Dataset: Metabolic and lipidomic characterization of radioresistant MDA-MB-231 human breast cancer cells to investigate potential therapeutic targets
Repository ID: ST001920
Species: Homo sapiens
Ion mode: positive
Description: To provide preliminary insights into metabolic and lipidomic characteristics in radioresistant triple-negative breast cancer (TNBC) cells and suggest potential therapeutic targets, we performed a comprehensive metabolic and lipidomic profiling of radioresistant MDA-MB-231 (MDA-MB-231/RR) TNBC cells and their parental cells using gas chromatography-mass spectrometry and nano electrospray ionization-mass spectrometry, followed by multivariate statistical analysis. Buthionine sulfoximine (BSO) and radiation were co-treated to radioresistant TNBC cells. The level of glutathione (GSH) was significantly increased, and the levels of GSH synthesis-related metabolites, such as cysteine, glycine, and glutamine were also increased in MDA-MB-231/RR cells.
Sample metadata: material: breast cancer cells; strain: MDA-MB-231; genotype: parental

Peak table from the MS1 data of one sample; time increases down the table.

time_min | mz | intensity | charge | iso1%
0.56 | 832.7 | 2.5e4 | - | -
0.56 | 772.4 | 2.1e4 | - | -
0.56 | 1041.7 | 2.0e4 | - | -
0.56 | 704.4 | 1.9e4 | - | -
0.56 | 566.9 | 1.9e4 | - | -
0.56 | 1169.3 | 1.6e4 | - | -
0.56 | 686.2 | 1.6e4 | - | -
0.56 | 1014.2 | 3.3e4 | - | -
0.56 | 592.9 | 3.1e4 | - | -
0.56 | 804.7 | 2.5e4 | - | -
0.56 | 796.6 | 2.5e4 | - | -
0.56 | 612.0 | 2.3e4 | - | -
0.56 | 1036.0 | 2.0e4 | - | -
0.56 | 684.8 | 1.9e4 | - | -
0.56 | 685.0 | 1.7e4 | - | -
0.56 | 795.7 | 1.6e4 | - | -
0.56 | 986.8 | 1.6e4 | - | -
0.56 | 805.2 | 2.5e4 | - | -
0.57 | 591.2 | 1.8e4 | - | -
0.57 | 533.0 | 1.6e4 | - | -
0.57 | 810.5 | 2.5e4 | - | -
0.57 | 719.6 | 2.4e4 | - | -
0.57 | 790.6 | 2.2e4 | - | -
0.57 | 822.5 | 1.9e4 | - | -
0.57 | 565.1 | 1.8e4 | - | -
0.57 | 944.7 | 1.7e4 | - | -
0.57 | 798.4 | 2.4e4 | - | -
0.57 | 735.7 | 1.9e4 | - | -
0.57 | 1168.5 | 1.9e4 | 1 | 95
0.57 | 748.7 | 1.8e4 | - | -
0.57 | 826.8 | 1.7e4 | - | -
0.57 | 777.7 | 1.6e4 | - | -
0.57 | 762.6 | 3.5e4 | - | -
0.57 | 748.5 | 2.3e4 | - | -
0.57 | 832.6 | 2.1e4 | - | -
0.57 | 895.1 | 2.0e4 | - | -
0.57 | 1034.5 | 1.9e4 | - | -
0.57 | 596.9 | 1.7e4 | - | -
0.57 | 1038.8 | 1.7e4 | - | -
0.57 | 759.8 | 3.4e4 | - | -
0.57 | 608.7 | 3.3e4 | - | -
0.57 | 785.3 | 3.1e4 | - | -
0.57 | 1014.5 | 2.8e4 | - | -
0.57 | 768.4 | 2.4e4 | - | -
0.57 | 796.8 | 1.8e4 | - | -
0.57 | 1071.3 | 1.7e4 | - | -
0.58 | 1065.0 | 3.4e4 | - | -
0.58 | 824.0 | 2.3e4 | - | -
0.58 | 1058.6 | 1.7e4 | - | -
0.58 | 811.2 | 2.1e4 | 1 | 66
0.58 | 796.0 | 1.8e4 | - | -
0.58 | 811.7 | 1.7e4 | - | -
0.58 | 835.8 | 1.6e4 | - | -
0.58 | 624.1 | 1.8e4 | - | -
0.58 | 619.1 | 1.7e4 | - | -
0.58 | 677.2 | 1.7e4 | - | -
0.58 | 797.7 | 1.8e4 | - | -
0.58 | 816.6 | 3.5e4 | - | -
0.58 | 615.0 | 2.6e4 | - | -
0.58 | 606.9 | 2.3e4 | - | -
0.58 | 614.0 | 2.2e4 | - | -
0.58 | 754.5 | 2.0e4 | - | -
0.58 | 687.0 | 1.8e4 | - | -
0.58 | 795.5 | 1.7e4 | - | -
0.59 | 815.0 | 2.5e4 | - | -
0.59 | 591.2 | 2.2e4 | - | -
0.59 | 774.5 | 2.2e4 | - | -
0.59 | 504.5 | 2.0e4 | - | -
0.59 | 763.2 | 1.7e4 | - | -
0.59 | 631.2 | 1.6e4 | - | -
0.59 | 608.5 | 3.0e4 | - | -
0.59 | 1009.9 | 2.9e4 | - | -
0.59 | 532.2 | 2.5e4 | - | -
0.59 | 624.8 | 2.2e4 | - | -
0.59 | 835.3 | 2.1e4 | 1 | 81
0.59 | 641.0 | 1.8e4 | - | -
0.59 | 703.7 | 1.8e4 | - | -
0.59 | 841.1 | 1.7e4 | - | -
0.59 | 480.6 | 1.6e4 | - | -
0.59 | 591.5 | 1.8e4 | - | -
0.59 | 1072.4 | 1.8e4 | - | -
0.59 | 584.7 | 1.7e4 | - | -
0.59 | 777.2 | 1.7e4 | - | -
0.59 | 591.9 | 1.7e4 | - | -
0.59 | 1040.6 | 1.6e4 | - | -
0.59 | 1044.6 | 2.2e4 | - | -
0.59 | 824.3 | 2.8e4 | - | -
0.59 | 625.0 | 2.8e4 | - | -
0.59 | 762.8 | 2.7e4 | - | -
0.59 | 985.4 | 2.5e4 | 1 | 81
0.59 | 810.6 | 2.5e4 | - | -
0.59 | 790.4 | 2.4e4 | - | -
0.59 | 617.1 | 2.2e4 | - | -
0.59 | 577.6 | 2.2e4 | - | -
0.59 | 624.5 | 2.1e4 | - | -
0.59 | 564.5 | 1.8e4 | - | -
0.59 | 615.2 | 1.7e4 | - | -
0.59 | 642.1 | 1.6e4 | - | -
0.59 | 825.7 | 1.6e4 | - | -
0.60 | 746.5 | 3.4e4 | - | -
